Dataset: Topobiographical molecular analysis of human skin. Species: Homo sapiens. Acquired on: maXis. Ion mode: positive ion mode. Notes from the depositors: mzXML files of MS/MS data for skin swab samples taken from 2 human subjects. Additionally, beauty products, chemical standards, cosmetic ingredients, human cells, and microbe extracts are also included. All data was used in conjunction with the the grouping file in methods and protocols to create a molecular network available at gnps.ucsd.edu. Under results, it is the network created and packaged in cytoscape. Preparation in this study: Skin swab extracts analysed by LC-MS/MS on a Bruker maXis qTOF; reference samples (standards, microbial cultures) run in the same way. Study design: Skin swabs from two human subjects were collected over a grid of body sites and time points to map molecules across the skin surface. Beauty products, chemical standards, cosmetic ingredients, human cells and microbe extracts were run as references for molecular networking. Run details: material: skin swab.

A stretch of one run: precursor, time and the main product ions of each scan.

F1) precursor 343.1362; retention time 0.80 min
104.9210 (36), 105.0313 (228), 106.0351 (38), 107.0353 (38), 133.0975 (36), 163.0733 (999), 164.0751 (109), 172.0602 (35), 204.0190 (47), 222.0262 (40), 243.0585 (36), 251.0079 (36), 258.2537 (40), 272.0373 (38), 283.0292 (36), 311.2255 (44), 327.0761 (89), 341.2576 (35)

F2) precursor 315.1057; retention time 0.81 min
105.0320 (396), 106.0345 (69), 109.0148 (49), 142.9314 (52), 149.0574 (999), 150.0589 (106), 161.0996 (57), 177.0879 (219), 178.0867 (49), 179.0538 (54), 193.0471 (52), 203.0376 (57), 212.0276 (52), 213.0217 (79), 246.8641 (49), 261.2176 (49), 263.2265 (54), 281.1164 (52), 281.1797 (54), 289.9720 (49), 313.1612 (106), 313.2732 (103)

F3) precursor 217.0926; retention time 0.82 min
105.0331 (919), 138.9169 (840), 141.9917 (840), 142.9932 (799), 164.8993 (840), 171.0289 (759), 179.0018 (840), 187.0667 (840), 199.0235 (759), 199.0904 (840), 201.1097 (719), 215.0234 (999), 215.1248 (759)

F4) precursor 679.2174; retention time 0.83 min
185.0382 (55), 316.1244 (53), 321.1140 (57), 336.0549 (60), 337.1009 (681), 338.1046 (120), 339.1087 (53), 365.1318 (999), 366.1371 (433), 367.1404 (124), 382.8963 (53), 525.0699 (53), 549.1854 (45)

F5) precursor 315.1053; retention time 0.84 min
105.0339 (195), 106.0366 (68), 106.0563 (60), 149.0578 (999), 150.0602 (137), 151.0660 (42), 161.0919 (42), 163.0713 (42), 177.0900 (201), 179.9967 (56), 181.0411 (38), 182.0779 (40), 234.8743 (58), 313.1198 (38), 313.1501 (52)

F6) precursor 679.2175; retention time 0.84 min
105.0330 (58), 234.0097 (36), 267.9113 (51), 277.1734 (40), 337.1014 (513), 338.1040 (219), 339.1160 (27), 365.1329 (999), 366.1348 (285), 366.1791 (38), 367.1412 (60), 469.0640 (34), 480.3393 (38), 485.0261 (34), 485.0567 (38), 496.0963 (36), 549.1293 (38), 580.5292 (49), 616.2323 (40)

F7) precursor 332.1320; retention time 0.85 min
105.0317 (175), 107.0352 (15), 119.9151 (15), 132.0581 (16), 137.0597 (17), 149.0584 (999), 149.1553 (15), 150.0605 (137), 151.0660 (16), 155.0317 (18), 183.0342 (16), 189.0159 (14), 203.0261 (15), 205.1051 (15), 242.1356 (14), 252.0893 (15), 258.0715 (17), 258.1002 (15), 274.8876 (16), 314.2060 (12), 314.2747 (15)

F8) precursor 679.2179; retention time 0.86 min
105.0310 (40), 165.0014 (40), 247.0827 (46), 251.9946 (42), 255.1192 (40), 320.9073 (44), 324.9911 (44), 330.1077 (48), 337.1029 (529), 338.1082 (162), 339.1086 (40), 365.1342 (999), 366.0878 (42), 366.1368 (272), 367.1414 (56), 417.0558 (38), 520.9094 (40)

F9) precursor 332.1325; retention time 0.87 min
105.0320 (254), 106.0348 (31), 127.0415 (37), 143.8790 (28), 148.9257 (30), 149.0580 (999), 150.0634 (102), 151.0440 (28), 151.0636 (34), 152.0892 (27), 164.0757 (27), 171.0757 (36), 201.0762 (31), 207.0116 (31), 209.0648 (27), 219.0559 (30), 252.9677 (30), 270.1746 (28), 311.1879 (27), 330.1656 (38)

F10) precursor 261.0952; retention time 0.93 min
115.0538 (759), 120.0415 (759), 138.1282 (759), 155.1026 (839), 156.0846 (839), 163.0738 (879), 188.9776 (799), 197.0481 (879), 203.0856 (839), 215.0956 (959), 219.0588 (799), 223.0078 (799), 235.0571 (759), 237.9403 (999)

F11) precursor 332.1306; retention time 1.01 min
90.0560 (35), 105.0307 (332), 106.0331 (30), 107.0804 (31), 122.0604 (32), 143.9433 (34), 149.0585 (999), 150.0632 (164), 157.0747 (35), 158.0880 (30), 180.0099 (32), 185.0949 (30), 185.1219 (28), 191.0769 (31), 200.1018 (35), 201.1297 (30), 219.0440 (30), 233.0617 (30), 261.0567 (32), 265.0131 (38)

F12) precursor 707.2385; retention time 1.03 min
105.0289 (82), 159.9936 (93), 179.0058 (93), 198.8748 (89), 261.1082 (82), 285.0702 (74), 327.9475 (78), 336.9337 (97), 337.0979 (120), 338.0988 (82), 344.1429 (97), 365.1329 (999), 366.1350 (288), 367.1335 (120), 372.9555 (89), 381.4271 (78), 413.1833 (93), 447.0958 (74), 452.0152 (78), 474.8949 (82), 494.6846 (86), 592.6441 (78)

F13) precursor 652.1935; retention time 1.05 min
122.0649 (42), 289.0180 (36), 298.9581 (46), 309.2095 (36), 311.2159 (38), 336.9630 (67), 337.1017 (999), 337.2332 (42), 338.1048 (307), 339.1065 (102), 346.8371 (36), 348.9025 (38), 353.0794 (44), 365.1340 (63), 376.9479 (40), 416.2727 (36), 454.0635 (40), 467.0081 (40), 479.0722 (36), 508.5327 (38), 579.5621 (44), 615.5911 (40)

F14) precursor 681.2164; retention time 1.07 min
290.9918 (70), 310.9984 (65), 324.7868 (59), 337.1017 (785), 338.1072 (106), 339.1080 (85), 341.1987 (59), 365.1342 (999), 366.1373 (462), 367.1373 (181), 377.1176 (49), 575.4769 (49), 597.8051 (49), 633.0068 (52), 637.1202 (49)

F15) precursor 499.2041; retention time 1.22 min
179.9966 (88), 198.0121 (80), 219.0587 (92), 321.8232 (101), 337.0978 (80), 338.1060 (97), 365.1355 (999), 366.1360 (214), 367.1377 (55), 383.0828 (84), 451.1954 (92), 456.5280 (88)

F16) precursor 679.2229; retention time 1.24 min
163.0712 (32), 167.0661 (35), 199.0457 (34), 261.0984 (35), 263.1069 (31), 273.9784 (34), 286.9731 (35), 337.1018 (456), 338.1054 (94), 339.0986 (32), 364.1008 (41), 365.1324 (999), 365.2225 (19), 366.1348 (155), 403.0258 (29), 444.0194 (28), 474.9206 (31), 551.0594 (29), 562.9541 (29), 569.6155 (29), 630.8623 (28)

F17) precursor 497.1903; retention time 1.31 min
113.9709 (69), 125.0971 (69), 167.0676 (72), 177.0824 (63), 183.0260 (57), 183.0952 (54), 192.9365 (57), 258.9057 (72), 262.1725 (57), 309.1987 (87), 336.1738 (48), 337.1033 (999), 338.1072 (356), 339.1071 (42), 340.8975 (78), 365.1338 (172), 366.1385 (66), 379.0349 (69), 479.0936 (57), 481.2975 (45)

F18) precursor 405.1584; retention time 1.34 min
137.0205 (82), 149.0567 (76), 155.0359 (73), 163.0763 (82), 181.0531 (122), 186.0970 (73), 189.0869 (69), 199.0599 (129), 217.0736 (122), 233.0789 (69), 245.0670 (999), 246.0677 (145), 248.0680 (89), 251.0394 (76), 263.0786 (511), 268.1000 (76), 271.1098 (76), 324.1457 (73), 341.1653 (96), 342.1614 (73), 359.1753 (198), 385.0661 (82)

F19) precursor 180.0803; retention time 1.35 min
97.9655 (615), 107.0701 (256), 109.0687 (269), 118.0440 (371), 124.9926 (307), 125.0593 (307), 125.0937 (320), 129.0211 (282), 136.0425 (256), 139.1113 (295), 141.9556 (935), 143.1049 (999), 144.1031 (269), 155.0654 (269), 155.9728 (410), 163.0041 (282), 165.0843 (269), 168.0312 (282), 168.0931 (320), 170.0656 (333), 171.0845 (948), 178.0706 (295)

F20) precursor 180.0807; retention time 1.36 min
107.0454 (182), 107.0833 (206), 125.0942 (116), 127.0033 (281), 127.0503 (198), 136.0564 (190), 140.0461 (165), 141.0597 (223), 141.9547 (339), 143.1032 (330), 144.1055 (190), 147.0271 (314), 149.9658 (215), 153.0640 (215), 155.0530 (182), 159.9612 (173), 163.9941 (182), 171.0840 (999), 172.0860 (206), 178.0879 (107)

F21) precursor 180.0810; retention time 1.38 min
109.0355 (147), 118.0544 (128), 126.0506 (133), 127.0033 (118), 127.0481 (227), 129.9706 (118), 137.0251 (99), 141.0526 (246), 143.1043 (696), 144.1198 (156), 149.0590 (147), 150.0681 (118), 155.0350 (99), 155.0653 (109), 159.1195 (137), 159.9631 (246), 162.0793 (123), 163.1270 (109), 170.0759 (194), 171.0843 (999), 173.0759 (128), 178.0926 (104)

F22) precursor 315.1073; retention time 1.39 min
105.0315 (285), 121.1002 (46), 123.0398 (48), 141.9560 (41), 143.1024 (52), 149.0581 (999), 150.0597 (101), 151.0650 (52), 157.0829 (74), 165.1290 (41), 173.0942 (43), 177.0899 (70), 183.1010 (52), 215.1829 (50), 245.9805 (50), 273.0626 (35), 313.1604 (93)

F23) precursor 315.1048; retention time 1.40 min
93.0635 (21), 95.0534 (25), 95.0844 (18), 105.0318 (201), 143.1024 (18), 147.0319 (22), 149.0202 (19), 149.0580 (999), 150.0629 (133), 151.0390 (23), 151.0659 (22), 177.0904 (163), 178.0941 (27), 207.0514 (22), 215.0167 (22), 216.0324 (20), 221.0730 (22), 250.2049 (23), 251.0164 (22), 268.0574 (22), 297.1352 (20), 313.1577 (37)

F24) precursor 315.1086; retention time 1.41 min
99.0428 (26), 105.0313 (130), 106.0337 (42), 107.0330 (27), 132.9666 (28), 149.0580 (999), 150.0601 (142), 151.0646 (49), 177.0894 (45), 178.0919 (48), 183.1018 (25), 189.1278 (36), 196.0640 (26), 203.0174 (27), 219.2057 (26), 230.0151 (25), 235.0793 (28), 262.0243 (28), 268.0477 (25), 271.2537 (30), 313.1613 (45), 313.2707 (25)

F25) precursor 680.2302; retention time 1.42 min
222.0733 (47), 289.0026 (43), 309.1426 (41), 321.1172 (41), 337.1034 (447), 337.1633 (50), 338.1036 (188), 339.1119 (80), 361.1514 (41), 365.1326 (999), 366.1376 (177), 367.1394 (32), 460.0433 (52), 507.6089 (41), 523.2485 (47), 535.0201 (47), 584.1461 (47), 587.0472 (58), 603.0757 (41), 651.5530 (41)

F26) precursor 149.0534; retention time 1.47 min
104.9189 (94), 105.0308 (999), 113.9645 (202), 118.0479 (108), 127.0549 (94), 130.0506 (112), 132.0009 (90), 139.0340 (117)

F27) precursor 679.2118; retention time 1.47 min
221.1293 (41), 238.9964 (45), 243.0989 (47), 261.0503 (43), 304.9831 (54), 337.1041 (539), 338.1049 (132), 339.1070 (32), 365.1321 (999), 365.8062 (43), 366.1358 (220), 367.1322 (39), 384.0329 (43), 389.0833 (41), 499.2896 (43), 505.1083 (41), 505.9666 (47), 517.6066 (50), 571.0164 (41), 620.1867 (56), 635.9263 (41), 649.4794 (41)

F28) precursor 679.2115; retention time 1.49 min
141.0384 (36), 219.0954 (35), 228.8558 (31), 337.1016 (556), 338.1057 (114), 339.1096 (34), 363.7898 (38), 365.0803 (34), 365.1331 (999), 366.1341 (298), 367.1366 (44), 373.0782 (35), 379.1472 (32), 384.1731 (34), 398.1196 (32), 448.9893 (34), 459.5404 (38), 493.5883 (35), 554.1441 (32), 571.5580 (35), 599.5366 (36), 605.0599 (32)

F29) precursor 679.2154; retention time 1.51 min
132.9758 (44), 176.0204 (42), 243.0923 (40), 244.0045 (42), 267.1892 (38), 305.0525 (38), 310.1538 (38), 335.2241 (42), 337.1024 (700), 338.1074 (90), 365.1326 (999), 366.1367 (235), 388.1033 (42), 447.0661 (54), 519.5669 (50), 547.0948 (38), 559.7604 (38), 599.2250 (40)

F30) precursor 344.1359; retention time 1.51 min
105.0312 (354), 106.0373 (63), 125.0570 (31), 163.0732 (999), 164.0750 (109), 165.0807 (36), 183.0995 (112), 248.0836 (48), 257.0153 (31), 283.0155 (30), 342.1469 (26)

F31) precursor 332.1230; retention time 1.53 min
105.0327 (357), 106.0344 (73), 118.9959 (47), 134.0762 (41), 149.0251 (41), 149.0582 (999), 150.0627 (130), 153.0173 (41), 158.9290 (43), 191.0988 (39), 283.0273 (47), 287.1112 (53), 306.8852 (39), 313.2039 (43), 329.1510 (39)

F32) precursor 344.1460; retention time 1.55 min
90.9487 (42), 105.0327 (401), 106.0336 (78), 119.0827 (56), 163.0734 (999), 163.1067 (38), 164.0768 (201), 181.0784 (78), 183.0959 (26), 241.0445 (38), 256.0599 (62), 289.9513 (44), 319.0648 (38)

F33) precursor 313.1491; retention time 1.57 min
97.1015 (72), 105.0313 (389), 148.8334 (79), 149.0578 (999), 150.0608 (141), 177.0841 (131), 201.0281 (96), 213.1550 (76), 246.0524 (69), 251.0108 (76), 267.2282 (79), 275.1842 (90), 285.0734 (83), 292.1697 (96), 311.2524 (52), 313.1507 (124)

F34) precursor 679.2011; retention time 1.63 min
142.1267 (35), 163.0662 (42), 337.1019 (500), 337.1600 (38), 337.7407 (38), 338.1023 (119), 339.1074 (35), 365.1336 (999), 366.1345 (192), 367.1422 (68), 384.0972 (33), 487.1169 (40), 497.4478 (37), 524.0406 (38), 555.0386 (37), 637.1503 (35), 651.5434 (53)

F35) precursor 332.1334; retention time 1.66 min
105.0321 (298), 106.0341 (47), 143.1025 (45), 145.0737 (51), 146.0692 (43), 149.0573 (999), 150.0583 (111), 167.0096 (47), 167.0995 (47), 213.0418 (54), 217.0858 (41), 247.0795 (41), 283.0629 (47), 285.0735 (41), 293.0370 (43), 297.0496 (47), 297.2107 (51), 303.0868 (54), 330.1762 (43)

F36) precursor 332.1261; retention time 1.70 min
105.0326 (290), 112.9903 (39), 144.9924 (43), 149.0583 (999), 150.0585 (147), 151.0416 (53), 259.0914 (43), 260.1036 (55), 287.0778 (39), 314.2783 (51), 326.9367 (43)

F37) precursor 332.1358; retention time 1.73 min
105.0317 (215), 143.0192 (48), 149.0582 (999), 149.0955 (44), 150.0596 (107), 151.0390 (61), 151.0598 (35), 152.0499 (46), 153.0542 (46), 169.0921 (46), 177.0797 (53), 209.1221 (42), 258.1896 (44), 287.9744 (42), 295.0760 (88), 295.1884 (46), 314.1935 (42)

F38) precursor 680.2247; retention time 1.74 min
238.9379 (41), 290.1207 (32), 310.9597 (34), 337.1021 (594), 338.1035 (111), 339.1039 (51), 365.1317 (999), 366.1389 (197), 367.1408 (65), 384.0368 (32), 424.0807 (32), 456.0905 (46), 490.9505 (41), 517.5568 (41)

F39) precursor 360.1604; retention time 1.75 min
105.0320 (155), 106.0297 (50), 149.0567 (46), 163.0727 (999), 164.0771 (134), 182.0778 (50), 205.0708 (37), 256.0568 (37), 257.0918 (37), 259.1713 (41), 287.0204 (39), 293.0370 (41), 316.8917 (37), 318.0430 (45), 319.1822 (39), 331.1053 (48), 358.1880 (68)

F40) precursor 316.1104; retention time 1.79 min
105.0322 (429), 106.0399 (58), 135.1165 (43), 149.0580 (999), 150.0623 (118), 151.0608 (43), 166.0193 (49), 177.0900 (114), 178.0902 (45), 182.9937 (43), 197.0034 (43), 218.9940 (43), 219.0652 (39), 251.1714 (45), 261.2366 (49), 263.0166 (41), 283.1867 (45), 297.1695 (58)

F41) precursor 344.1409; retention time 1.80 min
105.0317 (669), 106.0342 (99), 107.0413 (64), 149.0518 (51), 159.0243 (51), 163.0728 (999), 164.0774 (216), 171.0106 (56), 178.9951 (56), 209.1537 (51), 214.9847 (67), 220.9903 (56), 234.1252 (53), 254.1008 (53), 261.0213 (59), 301.0308 (53), 327.0731 (96)

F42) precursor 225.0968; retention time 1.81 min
97.9724 (418), 107.0845 (418), 119.0848 (343), 127.0727 (388), 133.0216 (403), 141.0502 (373), 141.9593 (910), 146.0403 (343), 149.0137 (358), 149.0918 (358), 159.9658 (343), 163.9355 (537), 164.9834 (418), 170.0033 (418), 181.0838 (343), 182.9641 (373), 189.0951 (507), 196.0668 (373), 198.1351 (403), 206.0656 (358), 207.1383 (418), 223.0960 (999)

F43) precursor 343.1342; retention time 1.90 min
105.0316 (201), 106.0354 (98), 107.0393 (40), 134.9848 (36), 141.1140 (36), 149.0567 (36), 163.0732 (999), 164.0771 (109), 164.2081 (34), 165.0793 (34), 190.9561 (42), 215.0576 (38), 220.9933 (40), 223.0524 (43), 225.0342 (47), 250.0542 (54), 251.0896 (49), 261.1082 (43), 277.1104 (36), 302.1841 (40), 341.1582 (36), 341.2598 (33)

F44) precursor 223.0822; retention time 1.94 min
97.9693 (434), 127.0056 (434), 135.1235 (434), 142.0390 (521), 159.9734 (999), 160.9903 (912), 161.0944 (434), 167.0662 (478), 167.1176 (456), 172.1070 (413), 175.1116 (586), 176.9740 (500), 197.0062 (500), 204.1040 (434), 205.0800 (478), 207.0487 (413), 207.1374 (804), 209.0503 (564), 211.0876 (456), 220.0250 (434), 221.0732 (564)

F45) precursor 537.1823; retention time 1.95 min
162.0067 (33), 222.0527 (40), 224.0957 (70), 225.1075 (189), 227.1088 (30), 237.2140 (32), 260.1421 (37), 274.9008 (37), 293.0064 (38), 317.0759 (37), 322.9835 (33), 325.0807 (32), 326.0313 (38), 335.0022 (32), 337.1024 (999), 338.1031 (189), 339.1045 (27), 365.1345 (65), 438.5360 (33), 481.1979 (40), 493.0366 (30), 502.2438 (33)

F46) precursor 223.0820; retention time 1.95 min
97.9911 (735), 106.0399 (588), 109.0625 (617), 123.0442 (823), 131.0797 (735), 133.0951 (588), 144.9923 (705), 149.0446 (735), 155.1050 (588), 161.1036 (735), 165.0524 (588), 166.0706 (793), 179.1175 (970), 181.0438 (646), 189.1252 (676), 195.1465 (617), 205.0809 (852), 207.0270 (617), 207.0988 (823), 207.1382 (617), 213.0767 (705), 221.0739 (999)

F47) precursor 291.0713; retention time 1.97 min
111.0450 (82), 115.0511 (132), 121.0280 (75), 123.0422 (804), 124.0421 (88), 135.0379 (72), 139.0365 (999), 140.0408 (119), 145.0211 (85), 147.0433 (223), 148.0462 (104), 161.0620 (157), 165.0529 (339), 166.0552 (82), 179.0669 (104), 201.1156 (79), 207.0637 (145), 208.0655 (72), 210.0057 (75), 219.0352 (88), 233.0647 (104), 249.0685 (122)

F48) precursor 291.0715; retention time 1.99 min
105.0316 (25), 115.0525 (33), 119.0465 (32), 123.0428 (505), 124.0461 (37), 137.0221 (17), 139.0373 (999), 140.0406 (80), 147.0420 (127), 151.0372 (28), 161.0581 (13), 163.0368 (18), 165.0525 (220), 166.0560 (25), 169.0473 (30), 181.0466 (21), 203.0693 (15), 205.0844 (23), 207.0626 (131), 208.0677 (21), 249.0711 (18), 273.0734 (31)

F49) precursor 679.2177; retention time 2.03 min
134.0947 (35), 149.0585 (70), 194.9814 (47), 199.0878 (35), 209.0244 (35), 231.1051 (33), 241.0724 (40), 291.0833 (35), 294.0078 (44), 337.1022 (569), 338.1048 (173), 339.1012 (44), 339.1341 (40), 365.1341 (999), 366.1357 (247), 366.2741 (39), 394.0047 (37), 409.2000 (42), 505.9576 (37), 511.2169 (35), 651.2083 (40), 652.0707 (40)

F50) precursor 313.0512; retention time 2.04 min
96.9977 (61), 105.0318 (431), 148.8917 (56), 149.0580 (999), 153.0886 (56), 156.9801 (54), 177.0854 (51), 177.1644 (51), 200.0428 (54), 206.1313 (48), 209.1279 (74), 215.0197 (48), 232.0278 (51), 234.1161 (54), 245.0274 (48), 257.0281 (48), 257.1811 (76), 276.2043 (56), 281.1385 (61), 281.2328 (48), 294.1169 (61), 311.1510 (92)

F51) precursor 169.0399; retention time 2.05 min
93.0329 (72), 95.0480 (56), 107.0838 (59), 109.0276 (189), 109.0631 (54), 111.0037 (189), 111.0420 (54), 112.9523 (54), 115.0410 (56), 125.0566 (204), 125.9871 (56), 126.0295 (115), 126.9451 (52), 127.0351 (54), 136.0541 (63), 141.0526 (999), 142.0559 (247), 151.0388 (80), 152.0450 (78), 152.0769 (115), 153.0887 (93), 167.0677 (63)

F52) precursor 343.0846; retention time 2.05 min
105.0316 (328), 106.0350 (56), 108.0207 (52), 109.0252 (48), 110.0343 (96), 114.0579 (48), 123.0068 (75), 123.0447 (111), 138.0157 (54), 155.0688 (54), 163.0332 (48), 163.0732 (999), 164.0779 (217), 181.0472 (415), 183.1041 (48), 193.0457 (77), 269.0841 (56), 284.1646 (52), 325.0870 (140), 326.0895 (77), 327.0862 (50), 341.1497 (96)

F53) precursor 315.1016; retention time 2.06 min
105.0310 (389), 106.0330 (52), 149.0583 (999), 150.0622 (104), 151.0342 (43), 165.0908 (46), 167.1407 (50), 169.0818 (41), 174.9617 (41), 177.0841 (48), 179.1415 (46), 201.0169 (56), 225.0372 (50), 231.0689 (43), 251.0140 (48), 252.0388 (41), 257.1939 (48), 291.0936 (56), 307.0526 (46), 312.2197 (46), 312.3146 (46), 313.1593 (241)

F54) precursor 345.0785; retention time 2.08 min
105.0319 (417), 106.0363 (75), 113.0558 (40), 129.0685 (49), 162.9342 (40), 163.0727 (999), 164.0755 (142), 181.0438 (47), 193.0473 (116), 194.0455 (54), 217.0322 (59), 221.0481 (68), 233.0739 (40), 238.9964 (42), 251.0896 (52), 252.0577 (40), 257.0766 (47), 265.1038 (42), 274.2024 (49), 303.0869 (43), 317.0975 (56), 327.0827 (68)

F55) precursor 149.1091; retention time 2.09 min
90.9734 (133), 92.0536 (127), 105.0319 (999), 105.0636 (151), 117.0874 (163), 119.0849 (115), 121.0652 (133), 124.0763 (121), 130.0063 (127), 130.0325 (157), 131.1071 (176), 132.0024 (418), 133.9727 (127), 134.0924 (121), 147.0898 (121)

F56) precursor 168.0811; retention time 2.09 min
103.0375 (47), 107.0866 (37), 109.0299 (49), 111.0059 (66), 111.0418 (39), 111.0732 (41), 112.0470 (87), 117.0896 (195), 118.0911 (70), 121.0488 (42), 124.9082 (37), 126.0289 (56), 129.0211 (36), 131.0863 (37), 131.1045 (132), 132.0640 (46), 141.0515 (112), 143.9982 (44), 147.0302 (49), 149.1147 (999), 150.1189 (92), 151.0345 (36)

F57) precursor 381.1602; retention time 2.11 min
107.0496 (84), 129.0179 (91), 139.0316 (84), 171.0927 (149), 172.1069 (91), 179.0669 (84), 204.9826 (84), 205.0687 (131), 216.0880 (80), 219.0823 (87), 231.0688 (80), 233.0676 (999), 249.1087 (80), 250.0824 (87), 251.0803 (454), 258.0938 (102), 273.1006 (105), 325.0448 (84), 343.1172 (131), 356.9436 (91), 365.1601 (87), 381.1591 (145)

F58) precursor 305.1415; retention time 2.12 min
94.0398 (64), 122.0352 (149), 123.0427 (109), 137.0583 (999), 138.0603 (108), 147.0368 (34), 150.0621 (40), 151.0342 (30), 152.0581 (71), 153.0665 (48), 155.0306 (70), 155.1224 (55), 163.0302 (30), 173.9873 (34), 177.0878 (56), 190.1218 (30), 198.0625 (31), 253.0841 (31), 273.1076 (87), 274.1161 (37), 285.2719 (33), 286.1118 (49)

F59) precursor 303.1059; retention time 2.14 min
94.0388 (72), 116.0733 (27), 122.0342 (238), 125.0533 (27), 137.0580 (999), 138.0616 (121), 149.0603 (46), 152.0626 (75), 152.1701 (27), 153.0649 (39), 155.0803 (31), 169.0598 (46), 202.0641 (28), 207.0687 (37), 211.1021 (29), 213.0882 (41), 241.0856 (67), 265.2560 (31), 273.1087 (58), 274.0988 (38), 278.1176 (31), 285.2763 (46)

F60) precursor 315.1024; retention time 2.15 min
105.0317 (238), 107.1463 (45), 135.0449 (41), 149.0082 (53), 149.0325 (41), 149.0582 (999), 151.0647 (49), 160.0766 (47), 168.0828 (53), 172.0679 (51), 177.0904 (71), 179.0989 (47), 183.0988 (41), 197.0788 (47), 197.1235 (45), 199.0122 (45), 201.1861 (45), 221.1205 (45), 225.0641 (43), 273.0466 (57), 286.1925 (51), 313.1580 (161)

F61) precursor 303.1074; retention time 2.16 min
94.0386 (95), 122.0344 (139), 123.0397 (52), 135.0380 (29), 137.0584 (999), 138.0621 (124), 139.0627 (33), 141.0661 (51), 142.0746 (40), 147.0441 (29), 154.0652 (30), 157.0873 (29), 163.0764 (30), 169.0645 (49), 181.0618 (40), 197.0549 (29), 209.0614 (29), 247.0609 (31), 260.0331 (30), 273.1090 (59), 285.1071 (43), 285.1542 (37)

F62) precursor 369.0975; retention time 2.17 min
112.0897 (278), 123.0046 (253), 145.0475 (341), 153.0518 (278), 158.9918 (278), 171.0953 (658), 185.0771 (430), 186.0890 (253), 187.0150 (291), 187.0802 (291), 192.9808 (291), 209.1108 (266), 219.0147 (291), 237.0212 (291), 237.1804 (253), 249.1151 (316), 285.0837 (278), 286.0244 (291), 313.0735 (329), 357.1955 (341), 366.1402 (999), 367.1396 (784)

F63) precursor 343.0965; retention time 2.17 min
105.0307 (583), 105.0514 (89), 106.0337 (64), 107.0376 (61), 112.0771 (67), 123.0421 (67), 137.0229 (64), 138.0582 (67), 163.0730 (999), 164.0760 (321), 167.1099 (78), 171.0925 (61), 179.0750 (64), 181.0451 (220), 184.0700 (67), 185.0771 (87), 198.0765 (67), 206.1286 (64), 268.0676 (70), 269.1168 (70), 325.0862 (117), 341.1585 (64)
